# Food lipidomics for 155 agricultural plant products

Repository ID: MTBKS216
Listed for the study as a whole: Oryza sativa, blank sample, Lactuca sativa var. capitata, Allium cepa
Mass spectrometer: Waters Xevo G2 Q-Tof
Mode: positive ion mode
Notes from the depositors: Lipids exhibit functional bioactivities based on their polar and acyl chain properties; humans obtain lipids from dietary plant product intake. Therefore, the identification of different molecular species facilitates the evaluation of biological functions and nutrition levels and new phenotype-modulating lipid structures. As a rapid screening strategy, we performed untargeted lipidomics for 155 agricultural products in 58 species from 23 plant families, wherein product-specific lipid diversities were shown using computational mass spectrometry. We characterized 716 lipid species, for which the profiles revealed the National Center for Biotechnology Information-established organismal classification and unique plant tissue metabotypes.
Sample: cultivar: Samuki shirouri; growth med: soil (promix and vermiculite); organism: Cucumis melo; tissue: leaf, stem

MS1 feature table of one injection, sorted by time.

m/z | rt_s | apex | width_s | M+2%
786.495 | 146 | 6.0e2 | 5 | -
722.461 | 146 | 4.6e2 | 6 | -
772.520 | 147 | 1.1e3 | 5 | -
190.957 | 147 | 6.7e2 | 23 | -
810.523 | 147 | 3.4e2 | 8 | -
838.540 | 148 | 6.7e2 | 3 | -
828.542 | 148 | 5.1e2 | 5 | -
1079.222 | 149 | 5.5e2 | 2 | -
413.363 | 149 | 5.2e2 | 5 | -
1077.868 | 149 | 1.3e3 | 8 | -
111.089 | 149 | 5.7e2 | 12 | -
183.137 | 149 | 5.1e2 | 9 | -
353.264 | 150 | 1.2e3 | 5 | -
170.128 | 150 | 7.8e2 | 23 | -
169.132 | 150 | 7.0e2 | 34 | -
791.535 | 150 | 4.6e2 | 4 | -
282.279 | 151 | 9.8e2 | 6 | -
806.532 | 151 | 7.0e2 | 5 | -
697.489 | 151 | 6.8e2 | 8 | -
491.362 | 151 | 3.6e2 | 10 | -
624.426 | 151 | 3.3e2 | 11 | -
313.274 | 152 | 1.5e3 | 5 | -
678.458 | 152 | 6.4e2 | 10 | -
213.184 | 152 | 4.1e2 | 14 | -
624.398 | 153 | 6.2e2 | 9 | -
643.476 | 153 | 3.7e2 | 9 | -
147.938 | 153 | 3.7e2 | 7 | -
167.107 | 154 | 1.4e3 | 6 | -
602.332 | 154 | 8.6e2 | 8 | -
659.463 | 154 | 6.3e2 | 8 | -
1077.552 | 156 | 1.4e3 | 9 | -
582.401 | 156 | 7.2e2 | 10 | -
1079.211 | 156 | 4.0e2 | 8 | -
547.406 | 156 | 4.0e2 | 8 | -
188.962 | 157 | 4.5e2 | 15 | -
864.587 | 157 | 3.8e2 | 11 | -
427.778 | 158 | 1.6e3 | 5 | -
418.774 | 158 | 8.5e2 | 10 | -
270.282 | 158 | 7.4e2 | 9 | -
169.136 | 158 | 3.6e2 | 9 | -
814.536 | 158 | 3.6e2 | 8 | -
619.443 | 159 | 9.3e2 | 6 | -
830.534 | 159 | 8.3e2 | 7 | -
184.074 | 159 | 7.0e2 | 6 | -
1094.623 | 159 | 6.0e2 | 3 | -
688.489 | 159 | 4.2e2 | 13 | -
829.516 | 160 | 1.2e3 | 11 | -
845.495 | 160 | 7.6e2 | 5 | -
271.276 | 160 | 7.0e2 | 13 | -
199.174 | 160 | 3.3e2 | 18 | -
301.215 | 163 | 1.1e3 | 6 | -
171.146 | 163 | 8.6e2 | 8 | -
221.156 | 163 | 1.6e3 | 6 | -
509.360 | 163 | 1.4e3 | 4 | -
445.317 | 163 | 6.5e2 | 3 | -
951.521 | 163 | 4.1e2 | 4 | -
375.268 | 163 | 3.4e2 | 10 | -
968.584 | 164 | 1.3e3 | 6 | -
611.464 | 164 | 7.5e2 | 7 | -
774.527 | 164 | 5.7e2 | 3 | -
129.104 | 164 | 3.9e2 | 8 | -
128.109 | 165 | 6.1e2 | 12 | -
976.571 | 165 | 5.7e2 | 6 | -
659.472 | 165 | 4.0e2 | 9 | -
645.408 | 166 | 3.6e2 | 8 | -
688.501 | 166 | 3.3e2 | 10 | -
842.560 | 167 | 6.3e2 | 12 | -
843.556 | 167 | 5.6e2 | 8 | -
784.482 | 167 | 4.5e2 | 9 | -
391.286 | 167 | 4.4e2 | 10 | -
601.294 | 167 | 9.2e2 | 7 | -
149.022 | 167 | 6.9e2 | 7 | -
796.536 | 167 | 4.0e2 | 8 | -
710.466 | 167 | 3.7e2 | 4 | -
199.169 | 169 | 7.5e2 | 13 | -
792.508 | 169 | 6.6e2 | 4 | -
114.090 | 169 | 4.1e2 | 10 | -
328.322 | 169 | 4.0e2 | 17 | -
125.108 | 169 | 3.9e2 | 6 | -
429.280 | 170 | 5.9e2 | 9 | -
440.783 | 170 | 5.1e2 | 7 | -
428.784 | 171 | 1.6e3 | 5 | -
171.151 | 172 | 7.4e2 | 23 | -
780.516 | 172 | 5.4e2 | 13 | -
181.120 | 173 | 9.4e2 | 9 | -
835.547 | 173 | 4.3e2 | 12 | -
520.349 | 173 | 4.3e2 | 8 | -
423.781 | 174 | 1.6e3 | 6 | -
350.260 | 174 | 1.6e3 | 7 | -
111.096 | 174 | 7.9e2 | 5 | -
586.412 | 174 | 4.1e2 | 11 | -
777.480 | 174 | 3.4e2 | 11 | -
970.598 | 176 | 1.2e3 | 10 | -
310.307 | 176 | 8.9e2 | 8 | -
421.768 | 176 | 5.5e2 | 9 | -
413.771 | 176 | 3.3e2 | 9 | -
821.545 | 177 | 1.4e3 | 12 | -
796.556 | 177 | 1.1e3 | 13 | -
819.549 | 177 | 8.2e2 | 7 | -
188.959 | 177 | 8.0e2 | 49 | -
465.358 | 177 | 6.0e2 | 10 | -
847.549 | 177 | 5.9e2 | 16 | -
864.589 | 177 | 4.7e2 | 11 | -
828.571 | 177 | 4.5e2 | 11 | -
838.566 | 179 | 1.0e3 | 10 | -
169.136 | 179 | 8.3e2 | 16 | -
796.506 | 179 | 5.7e2 | 15 | -
868.597 | 179 | 4.7e2 | 8 | -
878.610 | 179 | 4.0e2 | 24 | -
847.575 | 181 | 7.0e2 | 9 | -
147.928 | 181 | 6.1e2 | 30 | -
775.541 | 181 | 6.1e2 | 17 | -
866.599 | 181 | 5.7e2 | 11 | -
427.359 | 181 | 4.4e2 | 12 | -
779.507 | 181 | 4.4e2 | 13 | -
801.537 | 181 | 3.7e2 | 15 | -
440.800 | 182 | 6.2e2 | 10 | -
846.564 | 184 | 4.0e2 | 13 | -
782.547 | 185 | 5.0e2 | 15 | -
710.462 | 185 | 4.8e2 | 8 | -
414.285 | 187 | 1.6e3 | 5 | -
450.358 | 187 | 1.5e3 | 11 | -
770.528 | 187 | 1.5e3 | 17 | -
411.785 | 187 | 1.3e3 | 9 | -
462.362 | 187 | 8.0e2 | 10 | -
778.513 | 187 | 6.6e2 | 10 | -
424.291 | 187 | 3.5e2 | 16 | -
588.435 | 189 | 1.6e3 | 6 | -
814.549 | 189 | 1.1e3 | 13 | 51
799.559 | 189 | 9.5e2 | 23 | -
800.559 | 189 | 9.3e2 | 15 | -
147.933 | 189 | 7.3e2 | 55 | -
169.133 | 189 | 6.6e2 | 25 | -
791.547 | 189 | 6.1e2 | 17 | -
114.093 | 189 | 4.0e2 | 30 | -
221.152 | 189 | 3.7e2 | 10 | -
429.794 | 191 | 5.5e2 | 22 | -
566.371 | 191 | 4.2e2 | 17 | -
199.169 | 191 | 3.7e2 | 16 | -
800.538 | 193 | 8.8e2 | 18 | -
432.309 | 193 | 6.4e2 | 9 | -
712.496 | 193 | 5.8e2 | 16 | -
789.563 | 193 | 3.8e2 | 16 | -
142.028 | 195 | 1.6e3 | 14 | -
443.808 | 195 | 1.2e3 | 22 | -
780.525 | 195 | 8.3e2 | 9 | -
853.612 | 198 | 1.4e3 | 11 | -
782.528 | 198 | 1.3e3 | 17 | -
840.535 | 198 | 1.1e3 | 16 | -
435.814 | 198 | 1.0e3 | 15 | -
775.569 | 198 | 4.4e2 | 15 | -
774.555 | 199 | 1.3e3 | 15 | -
797.564 | 199 | 9.3e2 | 19 | -
411.279 | 199 | 4.6e2 | 13 | -
426.307 | 200 | 1.6e3 | 16 | -
606.474 | 200 | 7.0e2 | 9 | -
829.599 | 202 | 1.2e3 | 18 | -
841.549 | 202 | 1.1e3 | 8 | -
825.582 | 202 | 7.8e2 | 8 | -
611.458 | 202 | 7.3e2 | 21 | -
797.547 | 202 | 4.7e2 | 14 | -
128.107 | 202 | 4.6e2 | 26 | -
807.544 | 204 | 1.2e3 | 10 | -
149.932 | 204 | 1.1e3 | 50 | -
812.590 | 204 | 7.7e2 | 30 | -
714.507 | 206 | 1.3e3 | 12 | -
848.543 | 206 | 1.2e3 | 9 | -
190.960 | 206 | 6.8e2 | 44 | -
465.355 | 206 | 6.4e2 | 11 | -
597.471 | 206 | 5.5e2 | 21 | -
450.364 | 207 | 9.4e2 | 12 | -
170.130 | 207 | 6.4e2 | 23 | -
701.536 | 209 | 1.5e3 | 13 | -
411.301 | 209 | 1.4e3 | 6 | -
435.344 | 209 | 1.4e3 | 10 | -
818.568 | 209 | 7.2e2 | 17 | -
690.502 | 209 | 5.2e2 | 28 | -
788.553 | 209 | 4.6e2 | 15 | -
856.621 | 212 | 3.6e2 | 17 | -
821.561 | 219 | 4.5e2 | 26 | -
391.280 | 221 | 1.4e3 | 8 | -
822.561 | 221 | 8.7e2 | 19 | -
821.543 | 221 | 7.6e2 | 10 | -
710.481 | 223 | 1.7e3 | 11 | -
601.421 | 223 | 7.4e2 | 17 | -
804.558 | 223 | 6.5e2 | 18 | -
411.786 | 223 | 4.8e2 | 9 | -
809.562 | 223 | 4.7e2 | 18 | -
800.588 | 223 | 4.2e2 | 19 | -
713.510 | 225 | 7.4e2 | 17 | -
1528.062 | 230 | 1.6e3 | 31 | -
427.378 | 230 | 1.2e3 | 15 | -
1559.093 | 230 | 9.4e2 | 9 | -
1475.046 | 232 | 8.6e2 | 17 | -
849.583 | 234 | 1.0e3 | 11 | -
1487.046 | 236 | 1.4e3 | 11 | -
184.074 | 238 | 1.6e3 | 17 | -
712.565 | 238 | 1.3e3 | 13 | -
1517.092 | 240 | 9.4e2 | 17 | -
1560.139 | 240 | 8.8e2 | 13 | -
1563.120 | 240 | 5.6e2 | 15 | -
1531.136 | 240 | 4.9e2 | 15 | -
1493.074 | 243 | 1.2e3 | 13 | -
553.436 | 243 | 8.1e2 | 17 | -
1531.066 | 245 | 1.4e3 | 20 | -
735.551 | 245 | 1.1e3 | 11 | -
404.776 | 245 | 7.4e2 | 11 | -
426.298 | 245 | 6.3e2 | 15 | -
850.595 | 247 | 1.4e3 | 15 | -
1488.093 | 247 | 8.0e2 | 24 | -
188.957 | 247 | 7.4e2 | 35 | -
713.503 | 249 | 1.2e3 | 13 | -
1448.053 | 249 | 8.9e2 | 9 | -
812.584 | 249 | 8.6e2 | 11 | -
1567.168 | 249 | 6.6e2 | 17 | -
1533.060 | 249 | 6.2e2 | 17 | -
1528.130 | 251 | 1.5e3 | 9 | -
852.592 | 251 | 6.7e2 | 11 | -
1533.135 | 253 | 5.8e2 | 11 | -
601.524 | 255 | 1.1e3 | 13 | -
1459.064 | 255 | 9.9e2 | 19 | -
553.446 | 255 | 3.7e2 | 22 | -
427.381 | 260 | 4.6e2 | 25 | -
913.635 | 260 | 4.5e2 | 21 | -
445.366 | 262 | 1.4e3 | 9 | -
882.666 | 262 | 1.2e3 | 9 | -
1545.171 | 262 | 8.8e2 | 9 | -
601.515 | 262 | 6.2e2 | 9 | -
692.525 | 264 | 1.3e3 | 7 | -
1499.116 | 264 | 1.2e3 | 7 | -
337.273 | 264 | 8.3e2 | 20 | -
774.571 | 266 | 1.2e3 | 14 | -
814.559 | 266 | 6.6e2 | 14 | -
889.495 | 268 | 9.4e2 | 7 | -
567.411 | 268 | 6.8e2 | 16 | -
793.556 | 268 | 3.5e2 | 10 | -
965.582 | 270 | 1.6e3 | 7 | -
908.672 | 270 | 1.5e3 | 5 | -
879.665 | 270 | 1.2e3 | 12 | -
880.681 | 270 | 8.0e2 | 7 | -
868.652 | 270 | 6.2e2 | 16 | -
553.436 | 272 | 9.9e2 | 16 | -
903.568 | 272 | 9.4e2 | 22 | -
967.574 | 272 | 6.9e2 | 18 | -
114.091 | 274 | 3.9e2 | 16 | -
635.536 | 276 | 1.3e3 | 8 | -
673.557 | 276 | 1.3e3 | 9 | -
968.545 | 276 | 1.2e3 | 11 | -
804.606 | 276 | 3.8e2 | 12 | -
826.621 | 278 | 1.1e3 | 15 | -
149.025 | 278 | 6.1e2 | 41 | -
430.376 | 280 | 1.5e3 | 14 | -
445.369 | 280 | 1.3e3 | 6 | -
945.573 | 280 | 1.1e3 | 7 | -
149.932 | 280 | 7.8e2 | 33 | -
995.646 | 280 | 7.4e2 | 9 | -
188.960 | 280 | 7.2e2 | 40 | -
169.135 | 280 | 7.1e2 | 24 | -
964.593 | 280 | 3.5e2 | 26 | -
890.511 | 281 | 1.7e3 | 5 | -
583.514 | 281 | 3.4e2 | 7 | -
816.568 | 282 | 5.1e2 | 22 | -
188.965 | 282 | 3.4e2 | 13 | -
710.478 | 283 | 7.2e2 | 23 | -
919.575 | 285 | 7.0e2 | 10 | -
690.501 | 285 | 6.8e2 | 36 | -
910.685 | 287 | 1.3e3 | 12 | -
553.444 | 287 | 4.5e2 | 11 | -
747.618 | 287 | 4.3e2 | 19 | -
391.284 | 289 | 1.3e3 | 29 | -
585.430 | 289 | 6.5e2 | 9 | -
734.571 | 289 | 6.4e2 | 11 | -
844.644 | 289 | 3.5e2 | 26 | -
712.504 | 289 | 3.4e2 | 20 | -
802.625 | 291 | 9.0e2 | 11 | -
638.568 | 291 | 8.9e2 | 10 | -
747.594 | 291 | 6.4e2 | 17 | -
796.577 | 291 | 4.0e2 | 9 | -
619.528 | 293 | 1.6e3 | 7 | 27
639.496 | 293 | 1.5e3 | 7 | -
815.632 | 293 | 1.4e3 | 17 | -
648.554 | 293 | 1.3e3 | 9 | -
675.567 | 293 | 9.9e2 | 7 | -
567.422 | 293 | 6.9e2 | 13 | -
171.152 | 293 | 4.8e2 | 11 | -
764.628 | 293 | 4.5e2 | 13 | -
654.581 | 293 | 3.8e2 | 15 | -
610.187 | 295 | 1.2e3 | 5 | -
170.130 | 295 | 1.1e3 | 25 | -
750.628 | 295 | 6.3e2 | 14 | -
585.438 | 295 | 4.2e2 | 6 | -
869.557 | 297 | 1.2e3 | 5 | -
783.596 | 297 | 7.5e2 | 13 | -
896.654 | 297 | 6.8e2 | 8 | -
448.839 | 297 | 4.8e2 | 5 | -
481.494 | 297 | 4.5e2 | 6 | -
427.376 | 297 | 4.2e2 | 18 | -
712.474 | 297 | 3.4e2 | 17 | -
949.579 | 298 | 1.5e3 | 6 | -
800.668 | 298 | 1.1e3 | 6 | -
842.680 | 298 | 1.0e3 | 5 | -
897.676 | 298 | 7.6e2 | 12 | -
549.485 | 298 | 4.7e2 | 8 | -
479.853 | 299 | 7.2e2 | 5 | -
820.647 | 299 | 3.7e2 | 10 | -
810.619 | 300 | 4.2e2 | 7 | -
169.132 | 301 | 1.1e3 | 24 | -
827.650 | 301 | 9.3e2 | 6 | -
1015.761 | 301 | 8.0e2 | 4 | -
998.744 | 301 | 7.2e2 | 6 | -
903.543 | 301 | 7.1e2 | 4 | -
601.522 | 301 | 4.5e2 | 16 | -
431.371 | 301 | 4.0e2 | 7 | -
155.114 | 301 | 3.3e2 | 5 | -
852.640 | 302 | 1.3e3 | 8 | -
128.107 | 302 | 7.7e2 | 20 | -
111.090 | 302 | 6.5e2 | 15 | -
129.100 | 302 | 5.0e2 | 12 | -
854.662 | 302 | 4.4e2 | 4 | -
762.607 | 303 | 1.4e3 | 5 | -
1016.737 | 303 | 8.9e2 | 6 | -
810.586 | 303 | 7.5e2 | 8 | -
912.520 | 303 | 7.4e2 | 9 | -
666.560 | 303 | 7.2e2 | 5 | -
114.090 | 303 | 3.8e2 | 14 | -
338.280 | 304 | 1.3e3 | 6 | -
694.504 | 304 | 1.1e3 | 4 | -
774.570 | 304 | 7.5e2 | 6 | -
762.573 | 304 | 7.1e2 | 12 | -
794.564 | 304 | 5.5e2 | 7 | -
710.495 | 304 | 5.5e2 | 10 | -
681.617 | 304 | 5.3e2 | 9 | -
500.471 | 304 | 4.9e2 | 9 | -
903.565 | 306 | 1.6e3 | 5 | -
680.581 | 306 | 1.6e3 | 4 | -
748.661 | 306 | 1.4e3 | 10 | -
1209.014 | 306 | 1.2e3 | 4 | -
750.528 | 306 | 1.1e3 | 6 | -
714.506 | 306 | 7.7e2 | 9 | -
190.957 | 306 | 7.6e2 | 60 | -
726.621 | 306 | 6.9e2 | 6 | -
392.286 | 306 | 5.2e2 | 33 | -
710.468 | 306 | 4.8e2 | 12 | -
846.663 | 306 | 3.5e2 | 9 | -
781.554 | 307 | 1.3e3 | 8 | -
149.929 | 307 | 9.3e2 | 17 | -
188.958 | 307 | 9.0e2 | 95 | -
593.461 | 307 | 8.4e2 | 8 | -
598.439 | 307 | 7.3e2 | 13 | -
151.124 | 307 | 6.3e2 | 8 | -
748.680 | 307 | 5.2e2 | 8 | -
690.512 | 307 | 5.1e2 | 12 | -
924.528 | 308 | 1.1e3 | 7 | -
826.619 | 308 | 9.7e2 | 6 | -
712.489 | 308 | 6.7e2 | 13 | -
183.148 | 308 | 6.4e2 | 18 | -
550.405 | 308 | 6.0e2 | 12 | -
838.654 | 308 | 4.6e2 | 9 | -
391.284 | 309 | 1.1e3 | 10 | -
525.500 | 309 | 5.3e2 | 7 | -
844.600 | 310 | 1.4e3 | 12 | -
688.491 | 310 | 1.1e3 | 15 | -
170.128 | 310 | 9.8e2 | 4 | -
679.606 | 310 | 6.8e2 | 8 | -
601.513 | 310 | 3.9e2 | 6 | -
549.408 | 310 | 3.4e2 | 6 | -
155.122 | 311 | 5.5e2 | 13 | -
924.712 | 311 | 3.7e2 | 6 | -
938.704 | 313 | 5.5e2 | 7 | -
896.107 | 314 | 5.6e2 | 6 | -
891.502 | 317 | 1.6e3 | 11 | -
895.691 | 317 | 1.6e3 | 6 | -
616.246 | 317 | 5.6e2 | 8 | -
896.706 | 317 | 5.4e2 | 9 | -
1512.083 | 317 | 4.5e2 | 6 | -
572.460 | 317 | 3.4e2 | 15 | -
568.424 | 319 | 1.4e3 | 8 | -
569.432 | 321 | 1.5e3 | 16 | -
619.529 | 321 | 1.3e3 | 9 | -
688.485 | 321 | 1.1e3 | 12 | -
789.633 | 321 | 4.1e2 | 9 | -
760.583 | 323 | 1.4e3 | 36 | -
857.616 | 323 | 1.1e3 | 9 | -
313.276 | 323 | 7.7e2 | 10 | -
460.371 | 323 | 4.4e2 | 10 | -
788.603 | 325 | 1.4e3 | 11 | -
781.550 | 325 | 6.6e2 | 8 | -
846.636 | 325 | 5.8e2 | 13 | -
713.494 | 325 | 3.9e2 | 22 | -
598.459 | 325 | 3.9e2 | 13 | -
553.513 | 327 | 6.6e2 | 8 | -
816.644 | 328 | 8.4e2 | 15 | -
339.292 | 328 | 4.9e2 | 8 | -
778.535 | 330 | 1.6e3 | 41 | -
978.751 | 330 | 8.0e2 | 9 | -
578.520 | 332 | 1.6e3 | 11 | -
880.687 | 332 | 1.0e3 | 13 | -
802.651 | 332 | 1.0e3 | 15 | -
816.634 | 332 | 1.0e3 | 17 | -
690.500 | 332 | 5.9e2 | 20 | -
